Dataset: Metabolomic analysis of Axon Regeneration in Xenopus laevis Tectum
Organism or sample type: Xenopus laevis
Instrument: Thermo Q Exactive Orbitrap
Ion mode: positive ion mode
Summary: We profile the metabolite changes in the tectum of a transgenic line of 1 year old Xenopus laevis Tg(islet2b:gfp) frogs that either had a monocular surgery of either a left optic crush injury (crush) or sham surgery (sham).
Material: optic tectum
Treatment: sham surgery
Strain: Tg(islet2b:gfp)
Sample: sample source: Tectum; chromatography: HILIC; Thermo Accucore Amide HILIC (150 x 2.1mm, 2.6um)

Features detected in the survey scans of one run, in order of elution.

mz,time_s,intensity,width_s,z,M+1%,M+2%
196.2055,856,1.3e5,4,1,9,-
144.9818,856,1.3e5,5,-,-,-
296.2939,856,1.2e5,3,1,26,-
137.0455,856,1.1e5,6,-,-,-
118.0862,856,1.0e5,4,-,-,-
193.1332,856,9.7e4,3,-,-,-
277.1133,856,9.2e4,3,1,26,-
226.9509,856,8.9e4,3,-,-,-
141.1383,856,8.8e4,3,-,-,-
296.2423,856,8.3e4,4,-,-,-
182.1899,856,8.2e4,5,-,-,-
240.1798,856,8.2e4,4,-,-,-
119.1179,856,8.0e4,4,-,-,-
308.2422,856,7.6e4,4,-,-,-
202.1796,856,7.2e4,4,-,-,-
158.1536,856,6.8e4,3,-,-,-
255.1560,856,6.7e4,4,-,-,-
304.2990,857,7.9e5,4,1,23,-
298.3096,857,7.5e5,4,1,21,2
256.2991,857,4.9e5,4,1,17,-
79.9902,857,3.9e5,4,-,-,-
300.3252,857,3.6e5,4,1,19,-
360.3613,857,3.1e5,4,1,21,-
87.0921,857,2.1e5,4,-,-,-
95.0607,857,1.7e5,4,-,-,-
261.1301,857,1.4e5,4,-,-,-
318.2913,857,1.2e5,4,1,26,-
576.4089,857,1.2e5,4,1,34,-
620.4351,857,1.1e5,4,1,47,-
100.1123,857,1.1e5,5,-,-,-
532.3829,857,1.1e5,4,1,29,-
346.3094,857,1.0e5,4,1,31,-
81.0452,857,1.0e5,4,-,-,-
597.3383,857,9.7e4,4,1,28,-
349.1822,857,9.7e4,4,1,21,-
537.3383,857,9.5e4,4,1,25,-
493.3122,857,8.9e4,4,1,39,-
344.2269,857,8.7e4,4,1,18,-
664.4612,857,8.7e4,4,1,31,15
312.2887,857,8.2e4,4,1,20,-
553.3121,857,8.2e4,3,1,27,-
641.3644,857,7.9e4,4,1,40,-
685.3905,857,7.9e4,4,1,17,-
123.0790,857,7.9e4,4,-,-,-
581.3644,857,7.7e4,4,-,-,-
708.4874,857,7.6e4,4,1,41,-
625.3904,857,7.5e4,4,1,30,-
300.2008,857,7.4e4,4,-,-,-
316.2110,857,6.8e4,5,-,-,-
488.3568,857,6.7e4,4,1,34,-
388.2529,857,6.6e4,4,1,16,-
74.0969,862,4.3e5,5,-,-,-
167.1538,864,1.9e5,3,-,-,-
83.0607,865,1.0e5,6,-,-,-
139.1226,868,2.8e5,5,-,-,-
115.1229,868,1.9e5,4,-,-,-
101.1075,868,1.2e5,3,-,-,-
150.1273,868,9.1e4,4,-,-,-
607.9466,868,7.1e4,3,-,-,-
304.2988,872,3.9e5,6,1,23,-
388.2527,872,2.9e5,4,-,-,-
344.2267,872,2.8e5,6,-,-,-
256.2989,872,2.6e5,9,-,-,-
316.2108,872,1.5e5,7,1,18,-
337.2393,872,1.2e5,6,-,-,-
520.3310,872,1.2e5,5,1,29,-
564.3571,872,9.2e4,4,1,26,-
318.2911,872,8.2e4,5,1,20,28
182.1032,873,1.5e5,6,-,-,-
137.0454,873,1.2e5,8,-,-,-
205.0788,873,1.2e5,4,-,-,-
732.5518,873,7.3e4,13,1,40,-
118.1225,876,3.4e5,6,-,-,-
278.2317,876,1.8e5,4,1,14,-
87.0920,876,1.3e5,13,-,-,-
238.2004,876,7.0e4,4,-,-,-
102.0915,880,8.7e5,7,-,-,-
102.1280,885,9.8e5,4,1,7,-
240.1800,885,9.7e5,4,-,-,-
155.1443,885,9.1e5,4,-,-,-
300.3255,885,8.7e5,4,1,21,-
153.1384,885,8.7e5,4,1,9,-
273.1666,885,8.5e5,4,1,13,-
296.2425,885,8.5e5,4,1,16,-
342.3360,885,8.1e5,4,1,21,-
360.3616,885,7.4e5,4,1,27,-
141.1384,885,7.3e5,4,1,7,-
196.2055,885,7.1e5,8,-,-,-
87.1003,885,6.7e5,4,-,-,-
263.0884,885,6.4e5,4,1,19,-
116.1071,885,6.3e5,4,-,-,-
81.0453,885,6.0e5,4,-,-,-
79.9903,885,5.8e5,4,-,-,-
251.1848,885,5.6e5,4,1,9,-
336.2736,885,5.0e5,4,1,16,-
217.1043,885,4.9e5,4,-,-,-
118.0864,885,4.7e5,4,-,-,-
250.2007,885,4.4e5,4,-,-,-
103.0950,885,3.8e5,4,-,-,-
222.1696,885,3.8e5,4,-,-,-
